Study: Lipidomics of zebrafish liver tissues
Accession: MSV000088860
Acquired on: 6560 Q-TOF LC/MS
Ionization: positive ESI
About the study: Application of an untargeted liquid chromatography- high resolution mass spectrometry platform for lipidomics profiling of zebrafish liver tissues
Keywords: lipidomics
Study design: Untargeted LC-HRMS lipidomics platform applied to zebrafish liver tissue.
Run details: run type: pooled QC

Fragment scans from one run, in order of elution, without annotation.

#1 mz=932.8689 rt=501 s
m/z|relative abundance
259.1712|5
270.3132|100
271.3158|24
605.5522|19
633.5839|18
635.5927|19
658.5820|5
659.5919|17
660.5927|8

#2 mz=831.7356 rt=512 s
m/z|relative abundance
67.0536|55
523.4712|18
524.4729|46
545.4644|16
554.5138|14
555.5120|95
556.5244|99
557.5200|100
571.5424|47
572.5555|32
831.7269|84

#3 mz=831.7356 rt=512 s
m/z|relative abundance
69.0320|48
483.0917|25
554.5150|86
555.5211|85
556.5182|98
557.5263|66
575.4886|25
647.5065|31
755.4148|32
831.7307|100

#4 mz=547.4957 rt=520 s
m/z|relative abundance
107.0491|86
149.0595|54
167.0730|3
205.1261|12
221.8756|3
273.2065|8
396.2433|8
419.3518|100
419.4710|2
475.4145|27
531.4680|4

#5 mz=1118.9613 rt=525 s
m/z|relative abundance
165.0901|100
429.3731|33
868.4703|44
1075.6973|9

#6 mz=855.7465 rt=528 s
m/z|relative abundance
235.0956|4
498.0192|8
551.4982|2
552.5094|22
581.5458|11
582.5432|10
599.5009|7
855.7399|100

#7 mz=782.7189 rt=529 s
m/z|relative abundance
100.1110|100
131.0670|16
240.2376|6
298.3510|7
509.4558|24
510.4536|17
523.4705|11
537.4871|13
663.4443|4

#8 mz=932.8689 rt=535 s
m/z|relative abundance
89.0625|7
100.1117|13
270.3167|100
577.5104|11
659.5908|5
687.6186|4

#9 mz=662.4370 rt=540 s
m/z|relative abundance
100.1104|6
103.0717|8
327.0738|11
361.2736|11
363.1717|10
439.2038|8
475.2919|4
495.2662|51
551.3297|100
607.3893|71
608.0318|3

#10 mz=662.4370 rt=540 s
m/z|relative abundance
371.2438|2
495.2692|12
551.3314|20
607.3925|100
608.3913|4
645.3449|5

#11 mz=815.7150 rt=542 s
m/z|relative abundance
68.0583|11
69.0713|32
143.0715|14
184.0742|100
445.2944|11
521.2164|11
815.7041|31

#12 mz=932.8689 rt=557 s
m/z|relative abundance
100.1104|14
121.0496|19
126.0900|15
270.3138|100
271.3206|7
353.2169|12
577.5173|6
578.5250|3
604.5405|6
635.4650|13
659.5952|22
660.5983|13

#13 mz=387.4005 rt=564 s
m/z|relative abundance
91.0540|73
133.1781|3
136.1123|3
296.3318|100

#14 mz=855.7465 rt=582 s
m/z|relative abundance
373.0994|20
553.5037|22
803.4075|14
855.7385|100

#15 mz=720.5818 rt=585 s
m/z|relative abundance
73.0264|55
87.0409|21
97.0668|79
370.3667|79
374.2806|83
531.2893|31
541.9787|100
685.6218|69

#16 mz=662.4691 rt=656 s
m/z|relative abundance
100.1137|8
149.0586|10
175.1117|22
189.0923|4
362.2717|7
383.1391|15
439.2078|12
457.2939|12
495.2691|64
551.3301|100
551.9775|6
552.2953|7
607.3904|81
607.9294|3

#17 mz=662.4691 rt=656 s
m/z|relative abundance
131.0664|6
390.1538|5
435.2025|10
459.2511|13
495.2708|21
523.8990|6
551.3286|52
607.3944|100
645.2628|9
662.4766|7

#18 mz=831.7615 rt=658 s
m/z|relative abundance
89.0579|43
100.1104|100
429.0886|21
517.4547|55
553.5074|54
554.5109|57
555.5141|33
556.5178|28
557.5164|23
573.4834|35
596.2709|30

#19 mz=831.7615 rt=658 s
m/z|relative abundance
133.0846|44
555.1819|20
555.5159|43
556.5259|16
557.5208|100
572.5524|63

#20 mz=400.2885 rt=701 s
m/z|relative abundance
103.0378|53
108.0794|91
161.1319|88
295.0934|100

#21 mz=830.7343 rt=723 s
m/z|relative abundance
125.0590|38
270.3184|6
553.4966|24
554.5132|30
555.5189|100
556.5236|56
571.5506|25
830.7266|83

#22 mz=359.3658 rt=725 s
m/z|relative abundance
91.0543|100
163.0756|4
262.1217|2
268.3006|74

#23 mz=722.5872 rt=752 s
m/z|relative abundance
81.0696|13
299.3539|23
381.2404|4
397.2676|9
398.2752|8
417.8399|10
551.9680|15
722.5818|100

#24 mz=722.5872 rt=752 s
m/z|relative abundance
60.0640|28
220.1767|4
722.5823|100

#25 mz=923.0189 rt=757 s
m/z|relative abundance
60.0532|7
88.0761|26
548.2794|14
577.5175|8
649.6123|9
923.0118|100

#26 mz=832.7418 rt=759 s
m/z|relative abundance
82.0735|26
89.0600|14
184.0747|25
364.2845|17
499.2615|14
553.5057|31
569.0104|5
574.4962|11
576.4902|16
832.7355|100

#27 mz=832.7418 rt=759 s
m/z|relative abundance
184.0738|15
403.2654|5
587.5015|2
740.0198|10
832.7355|100

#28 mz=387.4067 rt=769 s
m/z|relative abundance
65.0365|4
91.0540|100
92.0572|2
296.3318|81

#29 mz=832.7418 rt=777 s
m/z|relative abundance
184.0744|34
205.1446|12
211.1331|17
575.4915|15
693.4658|7
832.7335|100

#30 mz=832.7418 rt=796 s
m/z|relative abundance
73.0630|11
75.0550|10
132.1079|6
184.0735|17
244.2443|10
286.3150|8
314.3466|10
460.8769|10
576.5005|8
832.7364|100
